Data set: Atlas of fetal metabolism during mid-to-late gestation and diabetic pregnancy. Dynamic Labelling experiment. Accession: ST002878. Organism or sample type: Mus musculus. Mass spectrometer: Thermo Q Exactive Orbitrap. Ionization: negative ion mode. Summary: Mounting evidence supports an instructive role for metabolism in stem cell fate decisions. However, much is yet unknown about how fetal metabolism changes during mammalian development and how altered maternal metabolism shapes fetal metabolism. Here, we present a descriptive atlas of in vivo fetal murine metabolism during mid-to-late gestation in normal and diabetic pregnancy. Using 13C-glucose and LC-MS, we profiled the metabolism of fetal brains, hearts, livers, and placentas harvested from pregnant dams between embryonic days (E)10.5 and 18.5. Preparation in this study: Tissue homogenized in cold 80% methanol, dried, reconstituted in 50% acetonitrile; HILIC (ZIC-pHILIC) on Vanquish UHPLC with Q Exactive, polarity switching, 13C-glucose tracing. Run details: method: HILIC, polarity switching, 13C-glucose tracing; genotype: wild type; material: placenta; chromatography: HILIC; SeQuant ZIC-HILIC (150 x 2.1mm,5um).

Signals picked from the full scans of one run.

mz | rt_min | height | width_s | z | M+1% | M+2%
237.931 | 11.92 | 4.2e4 | 126 | - | - | -
417.974 | 11.92 | 3.6e4 | 116 | - | - | -
350.859 | 11.92 | 2.7e4 | 72 | 1 | 33 | -
343.895 | 11.92 | 2.7e4 | 116 | - | - | -
312.171 | 11.92 | 2.0e4 | 767 | - | - | -
293.898 | 11.92 | 1.7e4 | 161 | - | - | -
347.986 | 11.92 | 1.4e4 | 116 | - | - | -
436.842 | 11.92 | 1.4e4 | 110 | - | - | -
327.984 | 11.92 | 1.4e4 | 116 | - | - | -
420.853 | 11.92 | 1.4e4 | 119 | - | - | -
116.933 | 11.92 | 1.3e4 | 137 | - | - | -
138.909 | 11.92 | 1.3e4 | 65 | - | - | -
589.909 | 11.92 | 1.2e4 | 96 | - | - | -
156.920 | 11.92 | 1.2e4 | 45 | - | - | -
456.833 | 11.92 | 1.1e4 | 99 | - | - | -
368.882 | 11.92 | 1.0e4 | 76 | - | - | -
499.919 | 11.92 | 9.8e3 | 79 | - | - | -
210.079 | 11.92 | 9.2e3 | 58 | - | - | -
291.199 | 11.92 | 9.2e3 | 103 | - | - | -
185.963 | 11.92 | 9.0e3 | 78 | - | - | -
520.808 | 11.92 | 8.1e3 | 17 | - | - | -
136.935 | 11.92 | 8.0e3 | 45 | - | - | -
253.926 | 11.92 | 7.2e3 | 21 | - | - | -
204.912 | 11.98 | 1.2e5 | 177 | - | - | -
244.905 | 11.98 | 1.0e5 | 171 | - | - | -
312.913 | 11.98 | 7.2e4 | 120 | - | - | -
277.924 | 11.98 | 6.1e4 | 123 | - | - | -
268.923 | 11.98 | 5.9e4 | 123 | - | - | -
132.922 | 11.98 | 3.3e4 | 314 | - | - | -
440.858 | 11.98 | 2.5e4 | 109 | - | - | -
178.932 | 11.98 | 2.4e4 | 171 | - | - | -
96.987 | 11.98 | 1.6e4 | 571 | - | - | -
156.950 | 11.98 | 1.4e4 | 386 | - | - | -
116.923 | 11.98 | 1.4e4 | 48 | - | - | -
270.887 | 11.98 | 1.3e4 | 41 | - | - | -
298.895 | 11.98 | 1.2e4 | 86 | - | - | -
434.854 | 11.98 | 1.0e4 | 62 | - | - | -
366.842 | 11.98 | 9.4e3 | 72 | - | - | -
134.984 | 11.98 | 8.9e3 | 58 | - | - | -
322.883 | 11.98 | 8.4e3 | 52 | - | - | -
461.158 | 11.98 | 8.3e3 | 31 | - | - | -
384.857 | 11.98 | 8.3e3 | 89 | - | - | -
262.918 | 11.98 | 8.0e3 | 58 | - | - | -
150.029 | 11.98 | 7.6e3 | 69 | - | - | -
334.895 | 12.04 | 1.5e5 | 123 | - | - | -
294.902 | 12.04 | 1.4e5 | 126 | - | - | -
206.949 | 12.04 | 1.1e5 | 358 | - | - | -
400.866 | 12.04 | 7.9e4 | 120 | - | - | -
350.869 | 12.04 | 5.3e4 | 123 | - | - | -
360.886 | 12.04 | 2.4e4 | 164 | - | - | -
476.817 | 12.04 | 1.3e4 | 100 | - | - | -
319.898 | 12.04 | 1.3e4 | 113 | - | - | -
236.920 | 12.04 | 1.3e4 | 123 | - | - | -
178.053 | 12.04 | 1.0e4 | 66 | - | - | -
166.047 | 12.04 | 9.7e3 | 24 | - | - | -
297.242 | 12.04 | 9.4e3 | 103 | - | - | -
200.956 | 12.04 | 7.7e3 | 51 | - | - | -
119.033 | 12.04 | 7.6e3 | 62 | - | - | -
165.018 | 12.09 | 1.0e5 | 17 | - | - | -
209.008 | 12.09 | 9.4e4 | 17 | - | - | -
282.910 | 12.09 | 1.6e4 | 161 | - | - | -
529.160 | 12.09 | 1.4e4 | 14 | - | - | -
326.850 | 12.09 | 1.3e4 | 113 | - | - | -
206.910 | 12.09 | 1.0e4 | 103 | - | - | -
348.881 | 12.09 | 8.2e3 | 48 | - | - | -
116.078 | 12.09 | 7.2e3 | 28 | - | - | -
485.197 | 12.15 | 1.4e5 | 21 | 1 | 21 | -
345.126 | 12.15 | 5.7e4 | 28 | - | - | -
507.178 | 12.15 | 2.2e4 | 24 | - | - | -
112.936 | 12.15 | 1.8e4 | 14 | - | - | -
359.869 | 12.15 | 1.1e4 | 96 | - | - | -
482.823 | 12.15 | 9.9e3 | 66 | - | - | -
246.903 | 12.15 | 7.9e3 | 55 | - | - | -
478.807 | 12.15 | 7.7e3 | 52 | - | - | -
187.119 | 12.20 | 3.3e4 | 21 | - | - | -
367.108 | 12.20 | 3.0e4 | 21 | - | - | -
229.934 | 12.20 | 1.2e4 | 106 | - | - | -
407.100 | 12.20 | 1.1e4 | 14 | - | - | -
125.059 | 12.20 | 9.0e3 | 96 | - | - | -
194.081 | 12.20 | 8.2e3 | 41 | - | - | -
182.930 | 12.20 | 8.0e3 | 27 | - | - | -
199.105 | 12.26 | 2.2e4 | 17 | - | - | -
166.045 | 12.26 | 1.8e4 | 66 | - | - | -
305.069 | 12.26 | 1.6e4 | 18 | - | - | -
276.900 | 12.26 | 1.2e4 | 103 | - | - | -
380.861 | 12.26 | 9.7e3 | 66 | - | - | -
149.059 | 12.26 | 7.2e3 | 17 | - | - | -
207.138 | 12.26 | 6.7e3 | 28 | - | - | -
371.041 | 12.32 | 2.1e4 | 17 | - | - | -
254.980 | 12.32 | 1.7e4 | 14 | - | - | -
253.905 | 12.32 | 1.4e4 | 158 | - | - | -
217.071 | 12.32 | 1.2e4 | 18 | - | - | -
182.987 | 12.32 | 9.6e3 | 99 | - | - | -
448.838 | 12.32 | 7.3e3 | 24 | - | - | -
355.096 | 12.32 | 7.2e3 | 31 | - | - | -
460.845 | 12.38 | 1.5e4 | 116 | - | - | -
542.790 | 12.38 | 1.0e4 | 58 | - | - | -
246.897 | 12.44 | 1.4e4 | 37 | - | - | -
120.995 | 12.44 | 1.4e4 | 103 | - | - | -
358.879 | 12.44 | 9.0e3 | 96 | - | - | -
382.864 | 12.44 | 8.9e3 | 38 | - | - | -
183.101 | 12.44 | 8.5e3 | 62 | - | - | -
297.916 | 12.44 | 7.3e3 | 55 | - | - | -
377.981 | 12.50 | 6.1e4 | 126 | - | - | -
376.859 | 12.50 | 3.8e4 | 89 | - | - | -
286.056 | 12.50 | 2.9e4 | 14 | - | - | -
156.954 | 12.50 | 2.5e4 | 126 | - | - | -
436.826 | 12.50 | 2.0e4 | 79 | - | - | -
321.010 | 12.50 | 1.9e4 | 150 | - | - | -
166.046 | 12.50 | 1.6e4 | 30 | - | - | -
234.944 | 12.50 | 1.2e4 | 96 | - | - | -
180.925 | 12.50 | 1.1e4 | 34 | - | - | -
132.866 | 12.50 | 1.0e4 | 17 | - | - | -
442.832 | 12.50 | 7.6e3 | 24 | - | - | -
96.991 | 12.55 | 8.4e3 | 79 | - | - | -
259.920 | 12.55 | 8.1e3 | 27 | - | - | -
315.884 | 12.55 | 8.0e3 | 31 | - | - | -
292.890 | 12.61 | 2.2e4 | 169 | - | - | -
184.937 | 12.61 | 1.1e4 | 86 | - | - | -
305.214 | 12.61 | 9.4e3 | 72 | - | - | -
386.006 | 12.66 | 2.0e5 | 13 | 1 | 18 | -
110.023 | 12.66 | 1.4e5 | 13 | - | - | -
172.060 | 12.66 | 1.4e5 | 13 | - | - | -
407.988 | 12.66 | 1.2e5 | 13 | - | - | -
111.007 | 12.66 | 1.0e5 | 17 | 1 | 14 | -
159.526 | 12.66 | 9.0e4 | 13 | - | - | -
146.044 | 12.66 | 8.4e4 | 13 | - | - | -
128.526 | 12.66 | 7.9e4 | 13 | - | - | -
208.933 | 12.66 | 7.1e4 | 20 | - | - | -
284.040 | 12.66 | 4.4e4 | 13 | - | - | -
358.017 | 12.66 | 3.7e4 | 13 | - | - | -
134.893 | 12.66 | 3.6e4 | 57 | - | - | -
379.998 | 12.66 | 3.5e4 | 13 | - | - | -
336.897 | 12.66 | 3.4e4 | 17 | - | - | -
401.980 | 12.66 | 3.2e4 | 13 | - | - | -
286.911 | 12.66 | 3.1e4 | 20 | - | - | -
462.002 | 12.66 | 2.9e4 | 13 | - | - | -
210.930 | 12.66 | 2.8e4 | 20 | - | - | -
483.984 | 12.66 | 2.7e4 | 13 | - | - | -
513.952 | 12.66 | 2.7e4 | 13 | - | - | -
154.049 | 12.66 | 1.6e4 | 57 | - | - | -
310.901 | 12.66 | 1.3e4 | 62 | - | - | -
288.908 | 12.66 | 1.2e4 | 24 | - | - | -
329.923 | 12.66 | 1.0e4 | 62 | - | - | -
238.869 | 12.66 | 9.9e3 | 45 | - | - | -
379.049 | 12.72 | 1.1e4 | 30 | - | - | -
153.090 | 12.77 | 8.0e3 | 30 | - | - | -
136.890 | 12.83 | 1.2e4 | 54 | - | - | -
417.178 | 12.83 | 9.7e3 | 30 | - | - | -
393.002 | 12.88 | 2.2e4 | 30 | - | - | -
186.112 | 12.88 | 1.8e4 | 819 | - | - | -
341.056 | 12.88 | 1.2e4 | 20 | - | - | -
546.068 | 12.88 | 1.1e4 | 33 | - | - | -
262.144 | 12.88 | 1.0e4 | 280 | - | - | -
561.088 | 12.88 | 9.9e3 | 13 | - | - | -
357.025 | 12.94 | 2.0e5 | 27 | 1 | 9 | -
203.055 | 12.94 | 1.5e5 | 23 | 1 | 8 | 38
265.056 | 12.94 | 1.3e5 | 20 | - | - | -
419.148 | 12.94 | 1.2e5 | 17 | - | - | -
115.919 | 12.94 | 1.1e5 | 33 | - | - | -
459.140 | 12.94 | 1.1e5 | 20 | 1 | 15 | -
353.177 | 12.94 | 9.9e4 | 17 | - | - | -
230.074 | 12.94 | 8.1e4 | 23 | - | - | -
251.061 | 12.94 | 8.1e4 | 23 | - | - | -
146.094 | 12.94 | 8.0e4 | 20 | - | - | -
525.111 | 12.94 | 7.2e4 | 20 | - | - | -
223.087 | 12.94 | 6.9e4 | 23 | - | - | -
287.038 | 12.94 | 6.4e4 | 23 | - | - | -
300.054 | 12.94 | 6.3e4 | 23 | - | - | -
181.058 | 12.94 | 6.3e4 | 27 | - | - | -
143.081 | 12.94 | 6.2e4 | 27 | - | - | -
269.072 | 12.94 | 5.9e4 | 20 | - | - | -
356.184 | 12.94 | 5.5e4 | 30 | - | - | -
334.140 | 12.94 | 4.8e4 | 23 | - | - | -
372.999 | 12.94 | 4.8e4 | 33 | - | - | -
307.028 | 12.94 | 4.8e4 | 23 | - | - | -
374.132 | 12.94 | 4.5e4 | 23 | - | - | -
440.104 | 12.94 | 4.3e4 | 27 | - | - | -
433.142 | 12.94 | 4.0e4 | 17 | - | - | -
565.104 | 12.94 | 3.6e4 | 23 | - | - | -
141.065 | 12.94 | 3.4e4 | 33 | - | - | -
455.125 | 12.94 | 3.3e4 | 17 | - | - | -
477.106 | 12.94 | 3.3e4 | 17 | - | - | -
205.076 | 12.94 | 3.2e4 | 17 | - | - | -
587.234 | 12.94 | 3.1e4 | 13 | - | - | -
199.068 | 12.94 | 3.1e4 | 27 | - | - | -
188.034 | 12.94 | 3.0e4 | 707 | - | - | -
412.991 | 12.94 | 2.9e4 | 30 | - | - | -
144.044 | 12.94 | 2.8e4 | 715 | - | - | -
329.158 | 12.94 | 2.8e4 | 27 | - | - | -
435.122 | 12.94 | 2.7e4 | 13 | - | - | -
693.198 | 12.94 | 2.7e4 | 13 | - | - | -
225.082 | 12.94 | 2.6e4 | 17 | - | - | -
480.096 | 12.94 | 2.4e4 | 30 | - | - | -
351.181 | 12.94 | 2.4e4 | 13 | - | - | -
627.227 | 12.94 | 2.4e4 | 13 | - | - | -
475.114 | 12.94 | 2.3e4 | 17 | - | - | -
457.018 | 12.94 | 2.3e4 | 20 | - | - | -
321.058 | 12.94 | 2.2e4 | 13 | - | - | -
541.085 | 12.94 | 2.1e4 | 17 | - | - | -
267.035 | 12.94 | 2.0e4 | 20 | - | - | -
301.064 | 12.94 | 2.0e4 | 20 | - | - | -
631.076 | 12.94 | 1.9e4 | 27 | - | - | -
94.976 | 12.94 | 1.9e4 | 122 | - | - | -
110.071 | 12.94 | 1.9e4 | 181 | - | - | -
448.988 | 12.94 | 1.8e4 | 27 | - | - | -
488.980 | 12.94 | 1.8e4 | 30 | - | - | -
165.063 | 12.94 | 1.7e4 | 27 | - | - | -
94.982 | 12.94 | 1.7e4 | 138 | - | - | -
379.041 | 12.94 | 1.7e4 | 17 | - | - | -
331.046 | 12.94 | 1.5e4 | 13 | - | - | -
427.006 | 12.94 | 1.4e4 | 13 | - | - | -
349.012 | 12.94 | 1.4e4 | 20 | - | - | -
163.047 | 12.94 | 1.3e4 | 23 | - | - | -
582.930 | 12.94 | 1.3e4 | 23 | - | - | -
581.078 | 12.94 | 1.2e4 | 13 | - | - | -
389.022 | 12.94 | 1.2e4 | 17 | - | - | -
114.957 | 12.94 | 1.2e4 | 614 | - | - | -
260.128 | 12.94 | 1.1e4 | 263 | - | - | -
116.919 | 12.94 | 1.1e4 | 20 | - | - | -
478.999 | 12.94 | 1.1e4 | 13 | - | - | -
386.181 | 12.94 | 1.0e4 | 264 | - | - | -
125.096 | 12.94 | 1.0e4 | 223 | - | - | -
136.039 | 12.94 | 9.4e3 | 136 | - | - | -
200.172 | 12.94 | 9.3e3 | 43 | - | - | -
138.029 | 12.94 | 8.6e3 | 109 | - | - | -
269.102 | 12.94 | 8.4e3 | 23 | - | - | -
184.061 | 12.94 | 8.3e3 | 112 | - | - | -
175.023 | 12.94 | 7.9e3 | 26 | - | - | -
303.012 | 12.94 | 7.7e3 | 17 | - | - | -
327.030 | 12.99 | 5.3e4 | 30 | - | - | -
263.079 | 12.99 | 3.1e4 | 23 | - | - | -
482.971 | 12.99 | 1.7e4 | 27 | - | - | -
340.046 | 12.99 | 1.5e4 | 30 | - | - | -
255.039 | 12.99 | 1.3e4 | 33 | - | - | -
269.211 | 12.99 | 1.3e4 | 499 | - | - | -
363.038 | 12.99 | 1.2e4 | 23 | - | - | -
172.991 | 12.99 | 1.1e4 | 215 | - | - | -
316.028 | 12.99 | 1.1e4 | 13 | - | - | -
423.005 | 12.99 | 1.1e4 | 20 | - | - | -
183.101 | 12.99 | 1.1e4 | 305 | - | - | -
281.150 | 12.99 | 9.9e3 | 181 | - | - | -
191.056 | 12.99 | 8.4e3 | 56 | - | - | -
215.091 | 12.99 | 8.2e3 | 27 | - | - | -
397.017 | 13.05 | 8.7e4 | 37 | 1 | 11 | -
126.054 | 13.05 | 4.5e4 | 56 | - | - | -
337.184 | 13.05 | 3.2e4 | 37 | - | - | -
406.018 | 13.05 | 2.0e4 | 33 | - | - | -
478.963 | 13.05 | 1.8e4 | 37 | - | - | -
329.051 | 13.05 | 1.4e4 | 17 | - | - | -
241.058 | 13.05 | 9.7e3 | 30 | - | - | -
192.101 | 13.05 | 8.7e3 | 93 | - | - | -
604.913 | 13.05 | 8.3e3 | 20 | - | - | -
462.989 | 13.10 | 5.5e4 | 40 | - | - | -
276.931 | 13.10 | 1.7e4 | 479 | - | - | -
432.994 | 13.10 | 1.4e4 | 33 | - | - | -
194.090 | 13.16 | 5.9e4 | 40 | - | - | -
229.079 | 13.16 | 5.7e4 | 40 | - | - | -
210.084 | 13.16 | 2.9e4 | 37 | - | - | -
568.953 | 13.16 | 1.5e4 | 17 | - | - | -
225.003 | 13.22 | 2.7e4 | 14 | - | - | -
310.901 | 13.22 | 9.5e3 | 27 | - | - | -
182.987 | 13.22 | 9.0e3 | 285 | - | - | -
136.935 | 13.22 | 8.9e3 | 107 | - | - | -
327.984 | 13.22 | 8.6e3 | 17 | - | - | -
476.817 | 13.27 | 1.4e4 | 17 | - | - | -
483.945 | 13.27 | 1.4e4 | 17 | - | - | -
370.870 | 13.27 | 1.2e4 | 17 | - | - | -
420.853 | 13.27 | 1.2e4 | 26 | - | - | -
234.931 | 13.27 | 1.1e4 | 20 | - | - | -
330.921 | 13.27 | 9.8e3 | 17 | - | - | -
220.886 | 13.27 | 9.1e3 | 33 | - | - | -
296.874 | 13.27 | 8.6e3 | 17 | - | - | -
358.879 | 13.27 | 7.9e3 | 14 | - | - | -
155.945 | 13.33 | 6.3e4 | 365 | - | - | -
233.923 | 13.33 | 2.8e4 | 335 | - | - | -
460.844 | 13.33 | 1.2e4 | 20 | - | - | -
258.902 | 13.33 | 9.8e3 | 20 | - | - | -
220.917 | 13.33 | 9.7e3 | 13 | - | - | -
332.895 | 13.33 | 8.9e3 | 17 | - | - | -
162.892 | 13.33 | 7.1e3 | 20 | - | - | -
232.923 | 13.38 | 1.7e5 | 375 | - | - | -
393.955 | 13.38 | 1.1e4 | 20 | - | - | -
174.953 | 13.44 | 6.9e4 | 298 | - | - | -
234.920 | 13.44 | 1.9e4 | 253 | - | - | -
185.963 | 13.44 | 9.5e3 | 87 | - | - | -
255.918 | 13.44 | 8.1e3 | 23 | - | - | -
341.190 | 13.49 | 1.2e5 | 20 | 1 | 12 | -
156.943 | 13.49 | 3.9e4 | 368 | - | - | -
422.987 | 13.49 | 2.2e4 | 23 | - | - | -
424.121 | 13.49 | 1.8e4 | 23 | - | - | -
407.047 | 13.49 | 1.6e4 | 17 | - | - | -
194.032 | 13.49 | 1.6e4 | 17 | - | - | -
238.091 | 13.49 | 1.4e4 | 17 | - | - | -
363.172 | 13.49 | 1.4e4 | 13 | - | - | -
224.082 | 13.49 | 1.1e4 | 325 | - | - | -
150.000 | 13.49 | 9.0e3 | 265 | - | - | -
105.054 | 13.49 | 8.9e3 | 155 | - | - | -
156.076 | 13.55 | 2.2e5 | 23 | 1 | 7 | -
391.178 | 13.55 | 1.1e5 | 17 | - | - | -
341.041 | 13.55 | 1.1e5 | 23 | - | - | -
173.956 | 13.55 | 9.4e4 | 391 | 1 | 16 | -
174.100 | 13.55 | 8.7e4 | 23 | - | - | -
407.013 | 13.55 | 8.3e4 | 23 | - | - | -
293.062 | 13.55 | 6.8e4 | 23 | - | - | -
413.160 | 13.55 | 6.4e4 | 20 | - | - | -
279.067 | 13.55 | 5.8e4 | 23 | - | - | -
384.191 | 13.55 | 5.7e4 | 23 | - | - | -
362.146 | 13.55 | 5.0e4 | 23 | - | - | -
317.023 | 13.55 | 4.8e4 | 23 | - | - | -
211.059 | 13.55 | 4.0e4 | 23 | - | - | -
284.071 | 13.55 | 4.0e4 | 23 | - | - | -
385.031 | 13.55 | 3.9e4 | 26 | - | - | -
315.044 | 13.55 | 3.8e4 | 23 | - | - | -
238.890 | 13.55 | 3.6e4 | 13 | - | - | -
384.128 | 13.55 | 3.6e4 | 23 | - | - | -
497.142 | 13.55 | 3.5e4 | 20 | - | - | -
337.026 | 13.55 | 3.3e4 | 23 | - | - | -
447.005 | 13.55 | 3.3e4 | 26 | - | - | -
258.081 | 13.55 | 3.1e4 | 17 | - | - | -
519.124 | 13.55 | 2.9e4 | 17 | - | - | -
251.093 | 13.55 | 2.8e4 | 17 | - | - | -
257.086 | 13.55 | 2.7e4 | 23 | - | - | -
512.977 | 13.55 | 2.4e4 | 26 | - | - | -
251.052 | 13.55 | 2.4e4 | 23 | - | - | -
365.190 | 13.55 | 2.0e4 | 23 | - | - | -
485.024 | 13.55 | 1.9e4 | 13 | - | - | -
132.078 | 13.55 | 1.9e4 | 20 | - | - | -
367.020 | 13.55 | 1.7e4 | 20 | - | - | -
329.070 | 13.55 | 1.4e4 | 13 | - | - | -
218.051 | 13.55 | 1.4e4 | 13 | - | - | -
208.096 | 13.55 | 1.1e4 | 519 | - | - | -
343.062 | 13.55 | 1.1e4 | 80 | - | - | -
237.870 | 13.55 | 9.9e3 | 37 | - | - | -
137.023 | 13.55 | 9.2e3 | 395 | - | - | -
528.951 | 13.55 | 9.2e3 | 17 | - | - | -
455.013 | 13.55 | 8.7e3 | 17 | - | - | -
299.258 | 13.55 | 8.7e3 | 66 | - | - | -
215.055 | 13.55 | 7.9e3 | 154 | - | - | -
357.015 | 13.60 | 2.3e4 | 23 | - | - | -
377.018 | 13.60 | 1.6e4 | 23 | - | - | -
222.096 | 13.60 | 1.6e4 | 20 | - | - | -
490.092 | 13.60 | 1.5e4 | 23 | - | - | -
244.078 | 13.60 | 1.4e4 | 23 | - | - | -
177.091 | 13.60 | 1.2e4 | 499 | - | - | -
350.042 | 13.60 | 1.2e4 | 26 | - | - | -
127.013 | 13.60 | 1.1e4 | 46 | - | - | -
125.059 | 13.60 | 7.4e3 | 66 | - | - | -
173.097 | 13.66 | 2.5e4 | 23 | - | - | -
284.023 | 13.66 | 1.3e4 | 20 | - | - | -
390.034 | 13.66 | 1.1e4 | 20 | - | - | -
131.070 | 13.66 | 9.9e3 | 434 | - | - | -
94.976 | 13.71 | 1.8e4 | 267 | - | - | -
305.214 | 13.71 | 1.0e4 | 151 | - | - | -
235.180 | 13.71 | 1.0e4 | 311 | - | - | -
461.158 | 13.71 | 9.7e3 | 96 | - | - | -
158.081 | 13.71 | 8.3e3 | 114 | - | - | -
169.122 | 13.71 | 7.8e3 | 70 | - | - | -
178.902 | 13.76 | 1.0e4 | 235 | - | - | -
206.910 | 13.76 | 9.0e3 | 80 | - | - | -
71.012 | 13.76 | 8.8e3 | 66 | - | - | -
144.065 | 13.76 | 8.3e3 | 43 | - | - | -
224.914 | 13.82 | 5.6e4 | 205 | - | - | -
184.966 | 13.82 | 3.7e4 | 242 | - | - | -
166.046 | 13.82 | 1.6e4 | 53 | - | - | -
426.858 | 13.82 | 1.3e4 | 172 | - | - | -
253.905 | 13.82 | 1.2e4 | 50 | - | - | -
481.984 | 13.82 | 1.1e4 | 17 | - | - | -
139.937 | 13.82 | 1.1e4 | 186 | - | - | -
292.191 | 13.82 | 1.0e4 | 77 | - | - | -
205.158 | 13.82 | 8.4e3 | 148 | - | - | -
117.065 | 13.82 | 7.7e3 | 71 | - | - | -
235.120 | 13.87 | 5.5e4 | 318 | - | - | -
237.931 | 13.87 | 5.0e4 | 54 | - | - | -
220.935 | 13.87 | 3.9e4 | 538 | - | - | -
166.060 | 13.87 | 3.0e4 | 202 | - | - | -
339.198 | 13.87 | 2.9e4 | 784 | - | - | -
209.089 | 13.87 | 2.7e4 | 87 | - | - | -
221.153 | 13.87 | 2.1e4 | 453 | - | - | -
440.858 | 13.87 | 2.1e4 | 53 | - | - | -
294.178 | 13.87 | 1.8e4 | 453 | - | - | -
236.104 | 13.87 | 1.7e4 | 735 | - | - | -
439.965 | 13.87 | 1.6e4 | 20 | - | - | -
222.926 | 13.87 | 1.4e4 | 37 | - | - | -
234.932 | 13.87 | 1.4e4 | 475 | - | - | -
240.888 | 13.87 | 1.3e4 | 158 | - | - | -
236.920 | 13.87 | 1.1e4 | 91 | - | - | -
340.006 | 13.87 | 1.0e4 | 20 | - | - | -
348.881 | 13.87 | 9.4e3 | 27 | - | - | -
124.990 | 13.87 | 9.2e3 | 40 | - | - | -
226.107 | 13.87 | 8.9e3 | 114 | - | - | -
436.842 | 13.87 | 8.2e3 | 47 | - | - | -
162.892 | 13.87 | 8.1e3 | 37 | - | - | -
144.974 | 13.93 | 5.7e4 | 50 | - | - | -
310.876 | 13.93 | 5.6e4 | 239 | - | - | -
326.186 | 13.93 | 2.1e4 | 686 | - | - | -
260.928 | 13.93 | 2.0e4 | 265 | - | - | -
166.956 | 13.93 | 1.9e4 | 233 | - | - | -
210.079 | 13.93 | 1.8e4 | 37 | - | - | -
370.870 | 13.93 | 1.6e4 | 111 | - | - | -
